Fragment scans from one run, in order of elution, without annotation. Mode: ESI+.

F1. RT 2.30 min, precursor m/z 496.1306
115.0332:30 153.0563:26 167.0869:20 185.0802:100 195.0618:22 197.0833:31 203.0915:31 205.0387:24 227.0930:24 236.0677:19 251.0883:19 281.1010:21 295.0682:23 299.1137:20 317.1196:51 318.1239:27 331.1638:29 347.1300:19 369.8658:22 435.0438:30 437.1923:33 443.0369:32 447.2733:23 451.2466:21 456.8948:22 493.3766:23 493.5843:23 493.6860:27

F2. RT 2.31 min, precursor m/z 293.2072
88.0215:8 106.9302:10 140.1151:25 142.1244:19 160.1357:100 161.1322:21 192.7867:20 229.9803:14 273.2151:22 284.0433:20 291.1231:20

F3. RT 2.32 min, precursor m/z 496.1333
97.9755:27 115.0461:30 125.0652:26 133.0506:27 153.0528:28 160.0605:30 175.9603:29 182.0543:24 185.0848:100 186.0841:28 193.0549:25 194.0571:29 208.1019:34 224.9265:29 227.0925:29 243.2393:31 281.1056:31 282.0748:27 282.1099:27 299.1040:45 300.0732:26 317.1177:55 326.0236:28 389.0487:31 406.2460:37 406.8760:28 426.1248:29 459.7920:28

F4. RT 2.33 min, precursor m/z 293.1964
98.1016:44 102.0959:71 120.0817:48 123.0457:56 140.1128:71 142.1220:63 151.1183:55 158.1179:61 160.1337:99 162.1367:40 165.0535:44 186.0986:60 202.8818:17 218.0765:64 229.8054:68 256.2641:33 267.8735:65 272.1670:56 273.0639:45 273.1692:16 273.2192:47 274.0909:100 284.8724:20 289.9802:49 290.8449:67 291.1980:65 291.2248:51 293.1981:51

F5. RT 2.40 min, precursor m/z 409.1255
91.0566:84 100.9621:98 183.0705:88 187.0716:59 193.0050:67 200.0824:50 218.9293:72 246.9025:62 318.0244:55 319.0615:64 320.1181:90 323.2375:66 338.2299:55 348.2040:64 348.9488:66 360.1331:53 363.9460:100 366.2159:59 369.1885:55 374.9076:84 377.1612:64 384.2355:90 389.1740:67 391.1992:78 401.0482:84 407.1299:67 407.1591:71 407.2008:66

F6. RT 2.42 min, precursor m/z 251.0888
97.0675:83 121.9334:78 131.0064:81 138.1388:67 165.1659:78 189.1678:69 205.0330:85 205.0820:100 210.1103:85 222.9402:85 223.0620:74 231.1012:70 232.0703:70 232.0945:46 237.9732:56 248.8199:67 249.0711:78 249.1431:81

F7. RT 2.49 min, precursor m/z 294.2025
98.0720:6 107.0764:19 120.0707:19 142.1269:16 147.1186:17 160.1357:100 173.9546:7 185.0062:11 190.0145:11 202.9781:25 235.0934:21 237.1176:18 274.0677:15 276.1074:23 277.1367:16 279.1446:6 281.0596:17 287.1068:23 291.0587:14

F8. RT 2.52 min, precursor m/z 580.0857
110.0746:73 118.9136:37 166.0931:67 167.0742:72 186.0715:57 231.0561:60 292.0952:22 341.0762:60 359.8881:40 399.1778:95 416.1728:20 418.1848:53 422.0933:30 422.3418:18 453.1511:43 467.2296:42 467.9783:85 478.0015:73 488.0826:25 491.1296:95 494.5268:18 497.2832:10 511.0945:53 537.2116:70 547.2112:65 553.0688:100 565.2279:65

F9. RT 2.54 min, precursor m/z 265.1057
81.9705:34 97.9932:35 109.1039:36 112.0501:37 139.0784:45 139.1089:40 159.0025:31 159.0853:33 161.0995:37 170.9911:36 182.0302:45 192.9693:55 193.0893:36 198.7703:35 199.1184:41 205.0816:37 205.1215:36 211.1358:45 217.1226:44 221.0311:34 229.1272:42 231.0591:39 233.0751:40 236.0771:34 247.1343:100 249.1085:35 261.0809:33 263.0912:41

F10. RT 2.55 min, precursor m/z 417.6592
96.9736:40 133.0874:59 168.9106:100 187.1045:59 212.9962:38 225.1386:63 227.1076:38 229.0490:62 233.1480:44 253.0980:67 285.0976:53 325.9771:42 333.6675:69 342.6621:88 353.1737:58 359.1147:55 370.6971:77 378.1866:38 380.2250:48 382.0508:40 388.2839:33 402.9839:45 412.8709:74 413.4696:86 415.1396:49 415.1749:44 415.6575:70 415.7792:42

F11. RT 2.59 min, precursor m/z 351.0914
151.0400:40 154.9511:63 163.0527:84 186.9711:85 209.0878:67 216.8499:60 218.1853:100 293.0994:57 300.9426:42 304.0541:64 311.1669:42 349.1499:57 349.1797:57

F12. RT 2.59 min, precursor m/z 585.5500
129.1101:75 129.1188:92 171.0770:85 181.0527:95 199.0622:79 218.0883:84 226.1190:66 229.1182:85 244.2179:82 249.1373:74 251.1326:82 358.9072:84 367.1004:77 374.2302:72 447.2021:88 467.3156:69 468.2452:79 468.7320:66 481.7243:77 486.1544:77 501.7485:88 509.4582:85 528.1957:100 560.0168:66 575.9182:95 577.2609:74 581.8311:98 583.4355:72

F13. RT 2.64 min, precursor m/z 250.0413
99.9034:90 105.0783:72 144.9976:85 147.0439:77 149.0656:73 167.1103:93 191.1079:45 193.0689:100 195.1065:75 196.9816:65 204.9734:85 207.9126:18 212.1056:90 213.1112:68 215.7700:50 216.1326:98 221.0518:57 222.7949:25 231.1257:47 232.0797:57

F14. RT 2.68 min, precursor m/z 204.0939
79.1097:20 97.9913:28 113.0274:24 114.9715:29 115.0590:28 130.0108:23 132.1126:29 141.9775:7 143.1066:28 143.9977:18 145.0119:17 145.0647:17 145.9336:19 149.0559:9 149.0802:27 157.9603:7 158.1196:100 159.1204:53 159.1957:9 162.9969:30 164.0682:37 176.0580:33 186.1132:58 186.9684:15 192.0251:32

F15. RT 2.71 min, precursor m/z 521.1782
123.0479:63 131.9534:54 163.0781:92 251.1263:73 259.0238:100 273.0738:85 331.7182:12 343.1041:50 370.1530:65 375.9721:73 378.1631:88 388.1072:81 401.9696:65 403.9470:81 454.5457:33 477.1229:71 478.0318:100 482.3533:27 486.9971:75 502.2879:56 507.7616:54 517.8376:88

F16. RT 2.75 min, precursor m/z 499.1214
137.0629:82 151.0548:54 153.0300:54 185.0768:51 186.0689:35 211.0260:50 211.0867:55 245.9377:62 250.1152:59 294.3375:8 297.0648:63 303.1354:53 304.1201:57 315.0616:54 320.0937:42 329.0599:47 356.3109:58 369.1012:100 381.2462:53 382.9188:46 392.1205:61 399.1859:73 411.0091:45 413.2269:41 455.7646:22 465.0901:55 496.2722:66 496.5116:36

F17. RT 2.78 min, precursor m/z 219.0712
115.0611:50 117.0698:31 128.0668:13 129.0732:49 130.0857:37 131.0840:23 139.0784:16 141.0755:31 142.0842:34 145.0694:37 146.9980:25 155.0651:26 157.0655:40 158.0796:49 171.0874:21 173.0818:13 175.0772:20 177.0231:34 186.0688:34 186.9330:36 186.9738:40 189.1077:46 190.0914:19 191.1079:30 202.1031:26 205.1329:38 217.1060:100

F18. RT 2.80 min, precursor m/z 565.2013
126.9007:59 160.9933:23 181.0541:42 187.0199:25 215.8955:51 272.1077:50 279.1279:52 291.9794:36 304.9706:38 309.1795:38 317.1238:49 323.1481:34 323.1732:51 327.1779:27 331.1456:30 335.7606:48 342.0763:43 361.2065:27 426.9260:39 438.5164:37 440.1264:38 492.1662:48 503.3229:21 507.0800:32 555.2515:30 561.1614:22 563.1433:100 563.2138:46

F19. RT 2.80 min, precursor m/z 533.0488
201.1281:60 234.9195:74 235.9454:64 256.8664:100 271.0550:66 304.7552:10 310.0760:62 326.0881:41 418.2048:21 466.1631:21 469.0462:74 498.4995:83 507.5014:93 515.1556:26 517.9824:28 530.2279:60 531.1127:66 531.2930:90

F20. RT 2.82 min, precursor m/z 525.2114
95.0511:49 135.0874:68 158.9071:48 181.0516:100 193.0882:59 200.9251:45 215.0865:51 219.0945:53 237.1116:27 247.1687:53 280.1264:55 333.0316:44 339.1861:49 345.7855:42 347.0077:77 396.8632:79 418.9460:71 421.9615:29 432.9836:55 433.0830:48 438.1126:51 468.9517:55 481.0868:48 489.1382:49 518.1594:22 522.3170:40 523.2087:38 523.2497:89

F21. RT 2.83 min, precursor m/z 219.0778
111.0517:21 113.9920:28 122.8670:27 125.9699:26 130.8335:3 153.0102:19 159.0853:19 173.0896:30 174.0636:26 175.9920:12 181.0516:20 184.0116:25 186.0688:26 200.9787:16 201.9984:25 202.9215:33 203.0689:13 217.0609:20 217.1042:100

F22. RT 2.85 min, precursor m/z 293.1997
107.9471:39 129.0731:28 140.1080:26 142.1268:37 143.9999:34 160.1374:100 161.1449:25 173.1183:32 181.9764:28 208.9898:29 215.0163:4 237.0900:34 272.8830:26 273.2151:18 277.1267:29 291.0688:26 291.1367:17 291.1876:30

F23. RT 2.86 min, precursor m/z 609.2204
107.0496:71 109.0539:46 219.2122:72 237.0869:100 257.0546:71 275.1163:48 279.0913:54 279.1545:88 307.1465:86 323.1875:54 363.2859:55 372.1157:54 377.2000:34 402.1769:55 420.0993:66 428.9761:68 442.1201:38 475.1210:38 480.2401:62 497.0122:45 512.6204:85 514.0992:52 531.1631:57 547.2341:51 548.0211:43 590.8560:14 607.2336:55

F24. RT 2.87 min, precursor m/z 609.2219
201.9587:64 211.9025:72 230.7596:70 233.0171:57 233.0809:74 267.1508:68 335.1628:79 351.1754:58 352.3249:60 373.1067:68 401.1082:62 404.1548:75 437.0758:85 478.2971:72 483.1270:72 486.0533:100 507.8511:66 515.0834:87 521.1303:68 521.1894:81 541.2084:70 545.1320:87 550.0027:68 552.6848:66 557.6221:81 559.1315:55 562.8078:57 591.4512:62

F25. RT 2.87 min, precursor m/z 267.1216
129.0753:46 131.9602:53 144.9998:61 148.1219:49 160.9933:58 166.0827:41 187.1152:25 206.1458:83 207.0983:38 213.0541:51 215.1389:30 236.9889:61 244.0779:49 245.0831:55 247.1341:37 251.1672:62 265.1057:50 265.1413:100

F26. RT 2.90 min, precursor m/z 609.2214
138.0617:50 145.0670:61 181.0382:59 215.8986:38 236.9952:50 291.0453:46 303.1873:49 306.1814:41 309.1553:59 311.2302:47 323.1448:67 342.0877:43 353.1886:42 355.8789:49 368.7723:100 391.9903:47 395.0260:57 435.0649:41 466.9157:46 475.1127:43 506.1175:53 520.0591:58 573.2613:43 581.2745:51 588.3101:58 606.2162:39 607.1819:49 607.2290:54

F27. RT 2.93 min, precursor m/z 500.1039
85.0855:18 133.1033:29 149.0995:24 158.1053:28 167.0721:22 171.1055:24 181.0514:100 199.0564:20 209.1481:48 236.0005:22 254.0548:22 271.9436:26 303.0865:25 317.9394:29 325.0935:22 341.1275:26 343.1030:58 344.1115:25 347.1073:25 349.1162:18 364.2044:21 371.2065:20 374.0952:21 396.0388:26 398.2120:25 426.1041:18 441.3087:20 498.3040:26

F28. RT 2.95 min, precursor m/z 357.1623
145.0478:74 153.0569:31 154.0087:26 193.0881:61 202.1058:98 216.1237:76 223.1394:70 228.9976:30 229.0277:20 229.0819:56 263.1265:91 279.0581:93 280.2495:100 294.0982:82 298.9951:30 304.2031:82 310.1531:56 313.0546:93 323.1446:59 323.2341:63 329.0776:65 338.2191:67 341.2304:46 342.2347:91 343.1483:50 355.1904:93

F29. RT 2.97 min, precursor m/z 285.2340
88.0757:10 95.0879:69 159.1454:69 195.0842:59 234.9745:50 239.1506:67 245.9999:74 249.1906:67 250.2724:69 265.2516:100 267.0950:60 268.2579:33 270.0895:66 283.1256:78 283.1855:47 283.2558:57

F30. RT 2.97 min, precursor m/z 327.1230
97.1009:34 108.0319:12 122.1093:23 125.0982:32 181.0595:23 183.0545:18 191.1216:19 197.1240:24 201.0915:21 205.0958:14 211.0807:24 233.0992:26 265.1447:14 266.0657:32 267.1704:28 267.2690:21 277.0507:25 285.2775:100 286.0457:27 286.2769:52 287.2789:16 287.8830:18 293.1742:27 295.0581:20 304.1477:24 309.2204:25 325.1981:24 325.2659:25

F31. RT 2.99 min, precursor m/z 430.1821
99.0504:22 102.0962:22 115.0398:22 117.0462:18 123.1164:16 159.0672:38 161.1501:15 193.1242:19 194.1682:23 194.9009:18 199.0258:17 216.1251:100 241.0687:22 249.9076:21 259.9152:17 267.1544:18 287.1544:20 295.0686:15 298.2012:22 307.2690:19 329.1069:18 369.1853:17 386.1382:16 405.9737:16 406.2383:16 415.4224:17 427.2227:16 427.2720:17

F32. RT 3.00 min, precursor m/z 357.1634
123.1185:46 135.1153:58 159.0616:62 163.0859:47 165.0050:46 177.1105:49 179.0730:51 191.0035:41 202.1133:66 216.1239:42 250.1487:100 251.0350:45 263.1559:60 269.9622:67 292.9360:55 295.6740:45 297.0134:41 303.1008:44 305.1066:42 312.1016:45 323.1987:49 328.1329:42 337.2358:48 338.1902:45 349.1910:41 349.6821:53 355.2562:45 355.2974:46

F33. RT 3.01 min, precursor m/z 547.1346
174.0992:42 183.1194:62 199.0736:49 205.0790:58 244.0939:44 248.1210:31 277.0875:51 327.1497:100 366.1711:57 367.2534:56 371.1650:58 384.1701:45 384.4705:32 389.8779:36 434.9533:36 463.1741:49 490.9274:39 492.1760:45 503.0338:35 508.9649:78 514.2311:44 518.9938:68 524.0792:43 526.9760:57 544.1902:73 544.3016:36 545.1537:44 545.2134:48

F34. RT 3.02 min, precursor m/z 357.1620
82.8702:23 95.0764:22 107.9597:24 109.0437:27 145.0499:24 146.0467:27 170.0792:20 184.1252:20 186.9496:32 202.0722:21 202.1096:46 208.1051:43 216.1227:40 221.0875:21 227.0508:25 228.1376:26 250.1532:100 263.1495:22 282.2156:24 312.1031:34 318.0536:32 327.1065:25 335.2546:31 336.1333:34 339.7072:30 349.1826:33 349.6823:27 355.1513:23

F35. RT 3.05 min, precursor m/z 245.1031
123.8527:26 125.1048:18 126.1017:23 135.0134:29 143.1083:26 144.9903:18 151.1134:22 151.8309:35 160.1335:25 165.9904:21 171.1021:100 181.1292:25 189.9514:21 200.9815:9 216.1764:31 216.9348:8 227.1288:27

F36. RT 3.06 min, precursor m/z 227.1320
98.9765:19 106.0492:33 109.0352:28 109.1045:44 123.0809:26 127.1114:29 137.0999:24 141.9631:32 143.9593:15 148.0807:32 148.9488:25 173.1313:26 182.9682:6 185.9682:25 186.9573:24 187.0906:23 189.1075:29 192.1465:24 196.0719:38 205.1127:38 208.1649:19 209.1520:100 210.1507:28 214.0911:51

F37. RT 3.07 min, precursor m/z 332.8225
126.0569:74 145.0477:83 182.0542:90 189.1075:53 202.1142:100 213.1382:78 225.0159:47 239.2420:86 242.9846:47 250.1526:81 250.7982:66 252.9584:53 273.1130:53 287.0999:66 301.1874:60 312.0905:17 313.6956:69 313.9706:78 323.2410:50 327.9917:22 331.0912:66 331.1491:78 331.1981:62

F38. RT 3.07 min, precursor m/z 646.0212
114.1045:75 137.0580:68 143.1201:68 190.0829:73 201.1224:73 205.0557:70 215.1417:70 247.1340:87 267.1605:68 303.0725:62 323.9498:73 331.1057:75 361.1648:77 426.7408:92 428.0161:75 469.2960:73 475.4679:65 497.5223:95 507.5281:83 545.1456:65 567.6711:78 577.1455:65 582.7477:100 589.0190:67 591.8575:70 629.0780:77 644.1052:70 644.2972:73

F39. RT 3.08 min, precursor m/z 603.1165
94.0449:63 129.1025:84 144.9591:68 165.9315:63 167.1050:100 181.0550:82 199.0564:74 244.8993:82 248.0860:63 279.1446:60 322.0009:79 328.1217:79 338.1825:82 366.9820:67 369.0281:58 394.9585:74 397.1604:63 437.1799:68 451.0691:75 461.1370:61 485.0360:86 515.5758:61 521.1577:68 531.1770:63 554.9984:68 559.1692:75 590.6240:79 600.3847:65

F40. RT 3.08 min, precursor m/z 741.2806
155.0724:94 184.1249:67 198.0946:67 236.1778:62 263.1555:75 277.0208:87 283.1117:94 293.1128:69 329.1570:77 369.9500:67 385.1373:71 413.2508:67 415.1948:71 423.4874:81 453.9095:69 468.1072:67 505.1372:87 593.0736:81 603.1813:92 622.2542:85 658.6411:98 676.9684:85 681.1325:65 721.1593:65 721.4105:63 730.9827:100 738.4858:79 738.7725:83

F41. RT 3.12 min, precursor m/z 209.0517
85.0562:35 97.9952:34 103.0059:28 106.0453:35 113.9708:26 118.0385:33 119.0177:26 128.9873:40 138.0734:29 149.0603:29 149.1142:5 153.0668:38 155.9410:4 159.9523:39 163.1467:33 169.0839:30 170.0011:4 177.0601:100 180.1236:36 181.0837:20 191.0752:23 192.0774:24

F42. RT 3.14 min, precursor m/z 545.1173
149.0632:71 151.0425:60 157.9378:55 171.0353:85 190.9648:93 205.0901:87 227.0595:82 238.0625:55 270.9962:58 307.1501:69 321.9189:65 322.0261:67 368.6996:53 375.0197:67 417.1233:51 418.0016:65 419.1497:56 422.7426:100 481.0605:64 482.0125:62 485.0537:47 489.2703:69 494.0843:65 503.1000:58 513.4274:78 528.9597:73 543.1733:71 543.2985:53

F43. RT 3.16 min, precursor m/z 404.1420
163.1162:50 190.9483:55 193.0854:55 203.1029:46 211.0374:45 259.8893:59 281.0830:51 303.0728:59 309.0992:50 316.0865:51 319.1045:56 331.8270:54 339.7654:59 342.9604:62 346.8631:49 350.1881:58 357.1187:86 368.2145:80 370.0420:47 382.1207:53 382.2413:66 383.2379:73 385.1375:65 389.3864:61 393.2132:100 393.7014:53 401.1085:51 402.1206:61

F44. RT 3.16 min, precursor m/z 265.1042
86.1221:87 97.9952:64 133.0391:61 135.0828:72 145.0694:71 148.9126:75 151.1501:64 160.1386:67 163.1467:57 173.0564:85 174.0727:82 179.9928:59 190.0639:84 191.0666:67 205.0858:89 215.0865:72 217.0961:75 217.1225:79 220.8003:59 223.9487:64 227.0595:61 237.1055:59 245.0863:100 247.0685:95 249.1153:71 249.1467:74 257.7763:89 263.1363:69

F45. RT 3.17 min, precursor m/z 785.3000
148.0953:82 167.0690:59 169.0606:66 211.1617:86 275.0537:91 303.1006:61 316.9893:54 323.0518:66 341.0174:70 388.0563:55 395.1999:93 481.0955:59 503.1357:89 529.2023:79 537.9590:91 541.9913:66 548.1006:64 551.1610:59 574.1859:68 584.1470:95 594.1162:55 604.2089:71 610.1569:59 630.0773:100 768.3685:71 771.7426:80 781.4862:88 783.4233:73

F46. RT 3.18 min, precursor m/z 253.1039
106.9529:34 123.1185:69 137.1024:83 169.0424:81 172.0909:93 184.1546:80 192.0388:66 192.9969:63 193.2153:49 193.2347:24 207.0955:51 219.1091:59 220.1000:80 223.0235:69 224.1006:90 233.0871:49 237.0870:85 239.9020:36 242.8483:47 249.1152:100

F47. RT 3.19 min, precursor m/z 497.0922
99.0637:65 105.0721:61 110.9574:69 127.0980:42 149.0587:49 152.9240:65 161.9922:48 163.9789:58 164.9256:55 177.0759:48 181.0461:69 191.0418:56 289.8784:58 307.1465:59 317.1771:42 327.2392:48 333.9036:48 357.1148:58 366.9020:55 379.2513:51 411.0531:54 431.8083:48 437.2091:44 439.8260:79 459.2502:49 479.3074:100 495.1552:46 495.2128:49

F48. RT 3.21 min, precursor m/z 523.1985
106.9302:42 111.0495:44 133.0885:43 147.0461:40 166.8889:46 181.0544:100 210.0872:54 287.1221:43 323.0658:43 331.1550:45 343.1076:40 354.0264:69 372.1962:46 394.2231:57 415.2392:59 424.0034:42 439.2250:58 453.3582:54 466.1415:46 477.2066:44 503.1799:67 510.0103:42 511.0535:67 512.2737:46 512.7689:46 519.2693:55 520.7728:49 521.2937:48

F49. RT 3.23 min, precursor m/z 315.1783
77.9389:25 107.0509:89 149.0595:73 151.0473:69 162.1012:75 204.9191:78 224.8967:55 233.0233:82 261.1322:76 273.8701:60 276.1141:73 277.0672:100 279.1646:87 281.1525:84 281.2565:29 283.1151:49 297.1640:69 298.0119:64 298.1631:93 298.1871:42

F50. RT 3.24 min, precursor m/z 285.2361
105.0741:27 107.0867:71 129.1251:64 133.0552:91 137.0628:100 165.1685:73 167.1436:73 174.0858:98 176.1239:98 201.1875:56 209.1164:44 215.2061:93 220.1088:33 229.0970:91 242.9538:60 247.2405:62 251.1231:80 265.1932:53 265.2483:84 266.0657:78 268.8449:16 269.1680:60 282.2452:31 283.1521:80

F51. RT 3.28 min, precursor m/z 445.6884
205.0957:27 208.0961:39 222.9908:56 225.0429:32 229.0819:38 253.1073:52 280.0863:55 303.1490:60 328.1974:76 346.9186:33 347.0446:43 354.2475:23 388.9387:23 393.2164:32 404.9714:33 413.2629:64 414.7530:48 417.7330:54 427.2222:39 430.3374:20 434.7575:39 437.2293:100 437.7388:60 438.2499:39 443.2763:68 443.8164:40 444.1309:37

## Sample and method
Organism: Homo sapiens
Acquired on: maXis
Material: skin swab
Method: electrospray ionization (positive), C18 reverse phase, maXis Impact
Extract: ethanol-water (1:1)
Clinical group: healthy
Dataset: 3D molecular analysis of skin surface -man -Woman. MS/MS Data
